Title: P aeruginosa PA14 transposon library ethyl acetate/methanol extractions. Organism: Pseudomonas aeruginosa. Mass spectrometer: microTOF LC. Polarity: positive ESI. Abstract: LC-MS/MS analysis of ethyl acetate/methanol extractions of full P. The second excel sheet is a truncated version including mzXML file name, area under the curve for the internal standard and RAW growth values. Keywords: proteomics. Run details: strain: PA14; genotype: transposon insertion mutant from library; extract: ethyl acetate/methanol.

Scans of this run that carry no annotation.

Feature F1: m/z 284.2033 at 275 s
[198.0900, 100];[184.0751, 93];[159.0687, 69];[186.0553, 52];[185.0819, 46];[175.0634, 38];[172.0749, 35];[183.0683, 34];[162.0536, 29];[212.1058, 28];[188.0704, 27];[284.2029, 25];[158.0612, 23];[240.1411, 22];[226.1238, 21];[174.0556, 19];[146.0593, 17];[202.0834, 14]

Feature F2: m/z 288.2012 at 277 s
[288.1986, 100];[159.0693, 25];[175.0639, 10];[162.0557, 8];[172.0765, 8];[186.0881, 8];[286.1834, 6];[158.0616, 4];[188.0723, 3];[160.0726, 3];[176.0688, 3];[147.0684, 2];[146.0615, 2];[173.0822, 2];[198.0909, 2];[270.1864, 1];[184.0767, 1];[130.0659, 1]

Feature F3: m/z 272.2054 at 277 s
[272.2032, 100];[159.0693, 24];[270.1869, 15];[184.0764, 15];[172.0757, 13];[185.0834, 9];[186.0899, 5];[160.0742, 4];[168.0814, 3];[173.0805, 3];[198.0912, 1];[158.0600, 1];[187.0949, 1];[175.0635, 1];[199.0956, 1];[146.0602, 1];[130.0652, 1]

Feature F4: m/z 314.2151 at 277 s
[314.2133, 100];[159.0677, 38];[172.0749, 30];[184.0752, 21];[198.0862, 20];[175.0642, 19];[158.0630, 16];[176.0720, 12];[162.0553, 12];[186.0875, 11];[160.0759, 10];[202.0871, 9];[188.0734, 9];[185.0883, 9];[183.0637, 7];[196.0729, 7];[213.1091, 6];[210.1048, 6]

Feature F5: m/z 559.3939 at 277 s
[272.2011, 100];[288.1963, 70];[270.1851, 42];[289.1968, 18];[273.2045, 18];[271.1896, 9];[286.1890, 4];[274.2036, 3];[481.7642, 3];[402.1294, 3];[158.0624, 2];[172.0708, 2];[287.1875, 2];[153.0542, 2];[162.0539, 2];[298.2108, 2];[186.0875, 2];[419.1525, 2]

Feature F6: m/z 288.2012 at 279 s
[288.1990, 100];[159.0699, 23];[175.0643, 10];[162.0561, 9];[186.0900, 8];[172.0761, 7];[286.1820, 5];[188.0719, 4];[160.0718, 3];[158.0596, 2];[146.0611, 2];[176.0694, 2];[200.1070, 2];[147.0682, 2];[173.0812, 2];[270.1863, 1];[214.1235, 1];[130.0648, 1]

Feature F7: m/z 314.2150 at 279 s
[314.2131, 100];[159.0689, 29];[172.0743, 26];[184.0757, 26];[186.0876, 19];[175.0624, 18];[160.0745, 16];[162.0555, 16];[158.0592, 15];[296.2005, 15];[185.0842, 13];[188.0719, 12];[196.0762, 11];[183.0710, 10];[174.0514, 10];[198.0894, 9];[216.1049, 8];[176.0683, 8]

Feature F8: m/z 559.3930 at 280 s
[288.1982, 100];[270.1864, 69];[272.2014, 64];[273.1998, 18];[271.1931, 17];[289.2022, 12];[274.1763, 10];[344.0139, 8];[298.2139, 8];[260.1748, 6];[279.1273, 6];[290.9970, 5];[290.1169, 5];[351.0245, 5];[269.2173, 5];[314.1997, 5];[345.1143, 4];[393.1813, 4]

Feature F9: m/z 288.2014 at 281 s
[288.1993, 100];[159.0692, 21];[175.0638, 11];[186.0885, 8];[162.0556, 7];[172.0760, 6];[286.1831, 4];[188.0713, 4];[158.0612, 3];[147.0680, 3];[160.0715, 2];[176.0702, 2];[146.0603, 2];[187.0925, 1];[173.0818, 1];[270.1864, 1];[214.1210, 1];[130.0671, 1]

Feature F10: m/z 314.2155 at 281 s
[314.2120, 100];[159.0692, 39];[172.0742, 30];[184.0762, 27];[160.0730, 22];[188.0697, 21];[158.0609, 19];[175.0640, 17];[186.0932, 14];[162.0529, 12];[296.2032, 11];[198.0943, 9];[146.0639, 8];[197.0826, 8];[185.0854, 7];[176.0696, 7];[174.0656, 5];[312.1903, 5]

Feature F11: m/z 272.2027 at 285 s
[272.2002, 100];[184.0755, 34];[270.1861, 33];[185.0816, 27];[159.0696, 26];[172.0782, 21];[175.0647, 11];[186.0886, 9];[173.0847, 6];[200.1006, 5];[198.0914, 4];[202.0801, 4];[168.0724, 3];[154.1283, 3];[147.0578, 2];[177.0390, 2];[188.0750, 2];[156.0811, 2]

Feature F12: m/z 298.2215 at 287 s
[298.2181, 100];[172.0765, 33];[159.0685, 31];[173.0796, 6];[160.0727, 6];[296.2011, 4];[186.0897, 3];[184.0753, 3];[198.0904, 3];[183.0691, 3];[185.0801, 2];[210.0905, 2];[200.1060, 1];[212.1064, 1];[211.0938, 1];[199.0989, 1];[158.0621, 1];[228.1356, 1]

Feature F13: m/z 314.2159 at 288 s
[314.2133, 100];[159.0684, 48];[172.0754, 24];[184.0759, 23];[175.0630, 20];[162.0560, 15];[188.0703, 14];[158.0600, 12];[198.0919, 12];[176.0701, 9];[296.2016, 9];[212.1070, 8];[160.0704, 8];[216.1025, 8];[185.0812, 7];[202.0876, 7];[199.0975, 7];[174.0548, 7]

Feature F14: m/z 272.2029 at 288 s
[272.2003, 100];[159.0683, 41];[270.1849, 28];[185.0798, 21];[184.0773, 17];[186.0852, 10];[172.0753, 9];[160.0713, 8];[158.0620, 5];[175.0602, 4];[130.0643, 4];[173.0777, 3];[176.0620, 3];[187.0872, 2];[170.0785, 2];[133.0837, 2];[174.0541, 2];[143.0811, 2]

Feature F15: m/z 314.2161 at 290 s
[314.2134, 100];[159.0693, 44];[172.0756, 29];[184.0772, 21];[175.0633, 14];[160.0747, 11];[198.0922, 10];[188.0726, 10];[176.0713, 9];[158.0607, 8];[162.0556, 8];[186.0864, 8];[185.0833, 7];[174.0544, 6];[173.0825, 6];[202.0872, 5];[146.0612, 5];[210.0881, 5]

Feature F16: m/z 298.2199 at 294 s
[298.2164, 100];[172.0738, 24];[159.0686, 23];[173.0814, 15];[184.0739, 13];[185.0821, 10];[296.2049, 6];[186.0906, 4];[160.0666, 3];[211.1008, 3];[198.0886, 3];[183.0688, 2];[196.0764, 2];[210.0948, 2];[194.1049, 2];[197.0823, 2];[214.1275, 2];[170.0945, 2]

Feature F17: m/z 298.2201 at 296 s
[298.2175, 100];[159.0696, 41];[172.0754, 22];[184.0766, 21];[185.0801, 12];[296.2055, 7];[168.0836, 6];[158.0627, 6];[160.0727, 6];[173.0836, 5];[196.0764, 5];[211.0962, 5];[198.0914, 5];[188.0739, 4];[186.0929, 4];[199.0959, 3];[175.0622, 3];[183.0726, 3]

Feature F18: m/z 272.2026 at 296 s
[272.2014, 100];[159.0687, 47];[184.0770, 31];[172.0776, 16];[270.1861, 15];[175.0626, 11];[185.0858, 11];[145.0478, 8];[198.0867, 8];[228.1227, 7];[187.0578, 6];[71.0484, 5];[173.0927, 5];[186.0715, 5];[166.0628, 5];[201.0762, 5];[168.0673, 4];[199.0657, 4]

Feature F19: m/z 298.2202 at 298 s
[298.2182, 100];[159.0686, 37];[184.0771, 28];[185.0837, 19];[172.0766, 18];[186.0887, 9];[160.0726, 7];[296.1987, 7];[168.0812, 6];[210.0901, 4];[198.0898, 4];[173.0842, 3];[196.0787, 3];[145.0497, 2];[224.1066, 2];[158.0546, 2];[216.8383, 1];[199.0978, 1]

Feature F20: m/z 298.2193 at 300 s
[298.2180, 100];[159.0692, 36];[184.0760, 24];[172.0753, 16];[185.0836, 14];[168.0797, 8];[296.1993, 6];[186.0901, 6];[183.0667, 6];[160.0745, 5];[210.0952, 4];[198.0891, 4];[173.0787, 3];[212.1099, 3];[199.1011, 3];[158.0623, 3];[214.1075, 2];[175.0623, 2]

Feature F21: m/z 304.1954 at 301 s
[302.2115, 100];[301.2353, 57];[175.0629, 32];[159.0708, 21];[186.0898, 19];[212.2400, 11];[160.0765, 11];[176.0660, 11];[162.0538, 10];[187.0922, 10];[172.0791, 9];[229.1340, 9];[255.8948, 9];[304.1979, 9];[199.0562, 8];[200.0917, 7];[256.0580, 7];[174.0540, 7]

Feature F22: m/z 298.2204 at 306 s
[298.2191, 100];[184.0771, 35];[159.0695, 26];[172.0762, 22];[185.0814, 21];[186.0882, 9];[168.0813, 5];[198.0926, 4];[160.0741, 4];[173.0813, 3];[158.0582, 2];[183.0703, 1];[187.0971, 1];[130.0596, 1];[214.1226, 1];[228.1416, 1];[200.1017, 1];[182.0956, 1]

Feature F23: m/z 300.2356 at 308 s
[300.2344, 100];[298.2185, 60];[184.0771, 25];[159.0693, 25];[185.0837, 13];[172.0756, 12];[186.0899, 6];[173.0824, 5];[168.0820, 3];[198.0928, 3];[160.0762, 2];[200.1071, 1];[228.1384, 1];[130.0630, 1];[175.0650, 1];[187.0957, 1];[174.0871, 1];[170.0688, 1]

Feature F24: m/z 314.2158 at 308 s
[314.2119, 100];[175.0623, 25];[159.0684, 25];[188.0699, 14];[198.0891, 14];[172.0758, 13];[146.0594, 10];[184.0745, 8];[162.0552, 8];[312.2244, 7];[174.0549, 7];[176.0690, 6];[186.0622, 6];[160.0742, 5];[185.0815, 5];[183.0688, 4];[245.1083, 4];[202.0872, 4]

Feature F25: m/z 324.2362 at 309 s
[324.2315, 100];[172.0760, 50];[198.0926, 29];[159.0719, 18];[146.0590, 16];[184.0746, 16];[190.0363, 15];[160.0801, 9];[173.0797, 9];[185.0815, 9];[145.0552, 7];[95.0801, 6];[137.0022, 6];[158.0623, 6];[238.1137, 6];[128.0516, 6];[210.0864, 5];[201.1119, 5]

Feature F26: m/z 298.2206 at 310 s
[298.2180, 100];[184.0758, 31];[159.0685, 28];[185.0829, 22];[172.0762, 13];[186.0899, 6];[173.0816, 4];[168.0820, 3];[160.0749, 3];[198.0914, 3];[199.1017, 1];[212.1071, 1];[200.1037, 1];[228.1415, 1];[187.0973, 1];[174.0834, 1];[158.0599, 1];[145.0511, 1]

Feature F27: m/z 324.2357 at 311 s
[324.2327, 100];[198.0905, 38];[184.0764, 36];[172.0795, 32];[173.0823, 26];[159.0672, 20];[199.1045, 15];[185.0905, 12];[225.1093, 12];[212.1130, 11];[190.0354, 9];[168.0809, 8];[222.0025, 7];[160.0732, 6];[197.0739, 6];[126.0329, 6];[164.0480, 6];[183.0761, 5]

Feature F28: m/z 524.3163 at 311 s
[381.2624, 100];[211.1304, 78];[357.1914, 76];[153.1255, 51];[229.1439, 20];[171.1357, 16];[169.0499, 14];[411.2042, 13];[317.1214, 11];[136.1159, 11];[98.9724, 10];[270.1070, 10];[227.0549, 9];[129.0489, 9];[281.1116, 9];[373.1450, 9];[179.0550, 8];[395.1935, 8]

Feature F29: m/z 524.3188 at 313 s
[381.2601, 100];[211.1341, 79];[357.1884, 70];[153.1277, 36];[135.1221, 25];[171.1337, 24];[169.0443, 13];[203.0213, 13];[245.1014, 13];[172.1406, 10];[111.1180, 10];[229.1413, 10];[85.0335, 10];[358.2023, 9];[373.1528, 8];[382.2682, 8];[313.1425, 8];[97.0605, 7]

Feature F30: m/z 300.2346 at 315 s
[300.2317, 100];[159.0676, 39];[298.2153, 27];[172.0760, 21];[184.0768, 16];[160.0771, 5];[185.0791, 4];[186.0870, 4];[214.1209, 4];[198.0848, 3];[175.0629, 2];[242.1524, 2];[173.0755, 2];[168.0794, 2];[188.0753, 1];[183.0687, 1];[228.1510, 1];[256.2008, 1]

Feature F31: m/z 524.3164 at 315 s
[211.1292, 100];[357.1920, 70];[381.2639, 69];[153.1284, 47];[171.1416, 26];[135.1193, 19];[305.1236, 18];[154.1351, 13];[385.1928, 13];[382.2619, 11];[203.0286, 9];[373.1877, 9];[341.1633, 8];[183.1032, 8];[187.0572, 8];[227.0931, 8];[401.3626, 8];[257.1096, 8]

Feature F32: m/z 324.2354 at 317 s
[324.2345, 100];[172.0747, 40];[198.0907, 35];[184.0755, 23];[185.0834, 16];[159.0698, 13];[173.0826, 11];[160.0781, 11];[186.0907, 9];[210.0883, 6];[199.0967, 5];[183.0715, 5];[213.1101, 3];[211.0920, 3];[182.0944, 3];[168.0809, 3];[225.1229, 3];[158.0544, 2]

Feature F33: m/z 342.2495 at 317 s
[172.0732, 100];[159.0700, 90];[340.2300, 82];[196.0730, 69];[324.2312, 63];[160.0711, 52];[198.0882, 47];[214.1224, 45];[175.0661, 40];[163.0617, 36];[186.0946, 34];[226.1256, 34];[185.0925, 33];[162.0512, 31];[183.0857, 27];[197.0876, 24];[322.2127, 24];[325.2433, 23]

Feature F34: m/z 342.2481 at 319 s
[159.0665, 100];[340.2281, 83];[172.0744, 59];[184.0746, 45];[158.0600, 44];[324.2399, 30];[210.0956, 26];[160.0770, 25];[196.0757, 23];[200.0822, 23];[162.0539, 21];[187.1013, 20];[214.1194, 19];[146.0625, 18];[211.0946, 18];[186.0943, 17];[230.1307, 16];[266.0992, 16]

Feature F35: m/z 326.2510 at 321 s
[326.2476, 100];[324.2317, 52];[172.0758, 34];[198.0903, 22];[184.0763, 18];[159.0687, 12];[173.0823, 7];[185.0828, 7];[186.0902, 6];[199.0962, 6];[160.0756, 5];[224.1072, 5];[190.0342, 4];[200.1056, 3];[168.0807, 2];[214.1169, 2];[225.1143, 2];[212.1084, 2]

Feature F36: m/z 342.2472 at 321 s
[342.2440, 100];[172.0725, 30];[159.0683, 27];[340.2297, 20];[162.0553, 17];[160.0710, 15];[198.0889, 15];[184.0703, 10];[324.2233, 9];[200.0988, 8];[228.1368, 7];[175.0623, 7];[212.1109, 7];[188.0714, 6];[229.1435, 6];[224.1059, 5];[197.0735, 5];[210.0918, 5]

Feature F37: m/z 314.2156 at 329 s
[314.2163, 100];[175.0625, 55];[186.0544, 35];[312.2003, 17];[159.0712, 17];[188.0766, 16];[174.0524, 12];[172.0763, 10];[184.0778, 9];[132.0420, 6];[135.0842, 6];[162.0511, 6];[176.0599, 6];[189.0715, 6];[202.0836, 6];[222.0690, 6];[144.8557, 6];[116.0562, 5]

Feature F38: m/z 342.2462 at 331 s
[342.2430, 100];[159.0683, 17];[172.0789, 14];[324.2382, 8];[188.0729, 7];[184.0747, 7];[175.0653, 6];[198.0882, 6];[173.0832, 6];[158.0607, 6];[186.0938, 6];[185.0781, 4];[174.0541, 4];[189.0767, 3];[177.0478, 3];[200.1126, 3];[176.0630, 2];[181.0992, 2]

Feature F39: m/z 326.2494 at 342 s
[326.2477, 100];[185.0838, 25];[172.0737, 22];[186.0908, 17];[144.0511, 15];[190.0293, 14];[159.0680, 14];[184.0729, 13];[324.2327, 12];[128.0514, 11];[213.1222, 9];[145.0473, 8];[194.0519, 8];[198.0860, 8];[214.1245, 7];[94.0635, 7];[227.1218, 6];[130.0644, 6]

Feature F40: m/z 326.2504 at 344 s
[326.2491, 100];[185.0828, 43];[159.0630, 35];[172.0496, 25];[184.0748, 22];[173.0736, 14];[249.0989, 14];[191.1155, 11];[120.0419, 11];[191.0495, 11];[183.1464, 10];[190.0217, 10];[180.0371, 9];[114.0326, 9];[167.0743, 8];[186.0910, 8];[198.0840, 8];[263.1132, 8]

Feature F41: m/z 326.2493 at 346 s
[326.2472, 100];[159.0684, 27];[185.0831, 18];[172.0729, 15];[184.0737, 13];[146.0238, 10];[199.0981, 9];[101.0310, 7];[186.0914, 7];[273.1392, 7];[203.0235, 6];[120.0448, 6];[242.1528, 6];[245.1207, 6];[128.0514, 6];[185.0141, 6];[249.1388, 5];[198.0860, 5]

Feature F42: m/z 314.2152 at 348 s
[314.2170, 100];[175.0625, 49];[159.0699, 25];[186.0560, 21];[216.0939, 18];[86.0984, 17];[188.0748, 17];[172.0681, 16];[174.0568, 13];[312.1962, 10];[146.0624, 9];[214.0869, 9];[296.3269, 9];[231.0870, 9];[182.1039, 9];[296.1843, 8];[230.1191, 8];[298.2172, 8]

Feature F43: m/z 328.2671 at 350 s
[328.2635, 100];[326.2498, 40];[184.0730, 22];[172.0749, 20];[159.0674, 17];[191.0364, 9];[174.0500, 8];[242.1467, 8];[190.0334, 7];[227.0936, 7];[175.0605, 7];[217.0635, 6];[160.0723, 6];[167.0004, 6];[232.7572, 5];[199.1016, 5];[158.0706, 5];[163.1514, 5]

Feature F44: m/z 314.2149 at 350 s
[314.2118, 100];[175.0655, 25];[184.0708, 22];[202.0897, 15];[146.0628, 15];[198.0990, 12];[160.0942, 10];[162.0542, 8];[312.2071, 8];[186.0913, 7];[288.1988, 7];[178.0757, 6];[188.0616, 6];[203.0786, 6];[215.0959, 6];[144.0745, 5];[187.0577, 5];[260.0749, 5]

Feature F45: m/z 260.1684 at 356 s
[260.1652, 100];[175.0638, 60];[258.1461, 15];[146.0570, 13];[159.0665, 12];[186.0908, 11];[188.0754, 10];[147.0669, 8];[176.0654, 8];[119.0691, 8];[141.0679, 7];[173.0754, 7];[244.1637, 7];[133.0545, 6];[131.0768, 6];[174.0916, 6];[189.0676, 6];[176.1412, 5]

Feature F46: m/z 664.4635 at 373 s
[495.2647, 100];[551.3264, 73];[439.2018, 37];[383.1408, 35];[496.2648, 33];[607.3885, 30];[552.3245, 21];[327.0740, 15];[440.2053, 11];[497.2638, 11];[608.4052, 7];[262.0798, 7];[553.3220, 7];[524.3130, 6];[397.6674, 5];[498.2653, 5];[607.5599, 5];[285.1653, 4]

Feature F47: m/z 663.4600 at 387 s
[495.2688, 100];[439.2002, 74];[551.3274, 55];[383.1414, 32];[607.3882, 30];[552.3324, 26];[496.2724, 19];[440.2010, 19];[327.0735, 14];[384.1484, 10];[608.3979, 10];[553.3261, 5];[307.1217, 5];[363.1852, 4];[663.4567, 4];[441.2184, 4];[497.2749, 4];[252.0449, 3]

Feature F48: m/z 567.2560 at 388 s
[294.0610, 100];[247.2394, 17];[567.2571, 14];[311.2799, 11];[265.2561, 11];[295.0716, 11];[368.3615, 9];[181.1699, 8];[139.1141, 8];[177.1663, 8];[369.3576, 8];[371.1650, 7];[209.1911, 7];[297.2024, 7];[284.1654, 7];[120.0449, 6];[121.1017, 6];[151.1439, 6]

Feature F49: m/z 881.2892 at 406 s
[471.1039, 100];[473.0977, 54];[172.1153, 30];[472.1073, 22];[116.0552, 14];[474.1017, 13];[475.1059, 9];[286.0361, 8];[128.1451, 4];[220.0688, 3];[287.0574, 3];[538.1812, 2];[477.0829, 2];[495.2592, 2];[614.6393, 2];[467.7915, 2];[173.1172, 2];[219.1337, 2]

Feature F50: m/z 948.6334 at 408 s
[286.1813, 100];[288.1966, 74];[287.1868, 16];[289.2050, 10];[537.3966, 3];[284.1606, 2];[290.2030, 2];[552.3515, 1];[312.2029, 1];[196.1086, 1];[431.1846, 1];[496.2764, 1];[673.3252, 1];[946.6623, 1];[386.2729, 1];[608.3987, 1];[686.4382, 1];[291.1927, 1]

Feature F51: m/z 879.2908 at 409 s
[471.1060, 100];[473.1041, 35];[472.1094, 22];[474.1031, 13];[286.0309, 12];[116.0530, 12];[172.1200, 9];[289.7804, 7];[118.0490, 6];[286.6854, 6];[305.1145, 5];[213.1590, 5];[218.1162, 5];[442.1129, 5];[397.1471, 4];[128.1472, 4];[216.1057, 4];[219.1813, 4]

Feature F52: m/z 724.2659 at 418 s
[685.4390, 100];[686.4401, 26];[683.2326, 26];[685.2286, 9];[684.2311, 8];[607.3893, 4];[667.1931, 3];[439.2005, 3];[551.3286, 3];[686.2377, 3];[495.2630, 3];[333.0276, 3];[669.1925, 3];[399.0761, 2];[663.4628, 2];[703.4437, 1];[687.4488, 1];[359.0576, 1]

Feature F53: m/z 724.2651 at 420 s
[685.4395, 100];[683.2359, 39];[686.4390, 33];[685.2256, 21];[684.2373, 13];[551.3220, 6];[686.2240, 5];[667.1945, 5];[495.2707, 4];[687.4300, 3];[439.2004, 3];[669.1969, 3];[668.2015, 2];[333.0412, 2];[415.1118, 2];[607.3921, 2];[349.0618, 2];[241.1978, 2]

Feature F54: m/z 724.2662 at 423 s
[685.4388, 100];[683.2310, 42];[686.4374, 26];[685.2283, 17];[684.2302, 12];[667.1911, 6];[551.3270, 5];[686.2339, 4];[687.4479, 3];[495.2672, 3];[415.1092, 3];[669.1942, 2];[367.0751, 2];[663.4591, 2];[668.2159, 2];[439.2010, 2];[607.4055, 2];[333.0326, 2]

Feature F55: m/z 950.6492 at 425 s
[286.1813, 100];[288.1974, 91];[287.1856, 17];[289.1992, 10];[290.1979, 2];[291.2140, 1]

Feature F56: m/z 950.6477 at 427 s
[286.1809, 100];[288.1971, 98];[287.1834, 22];[289.2007, 14];[290.1959, 2];[284.1932, 1]

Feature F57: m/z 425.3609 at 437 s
[423.3253, 100];[425.3566, 56];[407.2863, 22];[217.1935, 13];[350.1274, 12];[145.0160, 12];[189.1632, 11];[260.1116, 11];[212.1413, 11];[391.2579, 10];[392.2909, 9];[406.7547, 8];[408.3116, 8];[294.1352, 8];[324.2765, 7];[409.3050, 5]

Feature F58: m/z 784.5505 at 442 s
[122.0979, 100];[123.0939, 38];[495.2624, 20];[439.1927, 9];[146.9889, 9];[552.3083, 8];[607.3821, 8];[685.4653, 8];[124.0901, 7];[441.1900, 6];[551.3351, 6];[125.0976, 6];[332.2128, 6];[120.0733, 5];[497.2752, 5];[383.1487, 5];[454.2723, 5];[172.1132, 4]

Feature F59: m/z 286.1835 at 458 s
[186.0562, 100];[175.0660, 78];[147.0659, 38];[188.0750, 24];[146.0559, 15];[159.0673, 13];[202.0882, 12];[187.0650, 11];[185.1780, 8];[210.0944, 8];[284.3251, 7];[120.0442, 6];[184.0753, 6];[201.0656, 6];[197.0816, 6];[200.0275, 6];[241.1441, 5];[155.0706, 5]

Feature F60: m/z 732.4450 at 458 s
[732.4370, 100];[526.2673, 53];[527.2764, 19];[676.3748, 19];[258.1516, 18];[470.2148, 10];[528.2755, 7];[260.1629, 7];[677.3839, 6];[678.3752, 6];[370.1283, 5];[510.2879, 5];[224.1049, 5];[508.2663, 5];[174.0947, 5];[259.1421, 5];[426.1776, 5];[107.0830, 4]
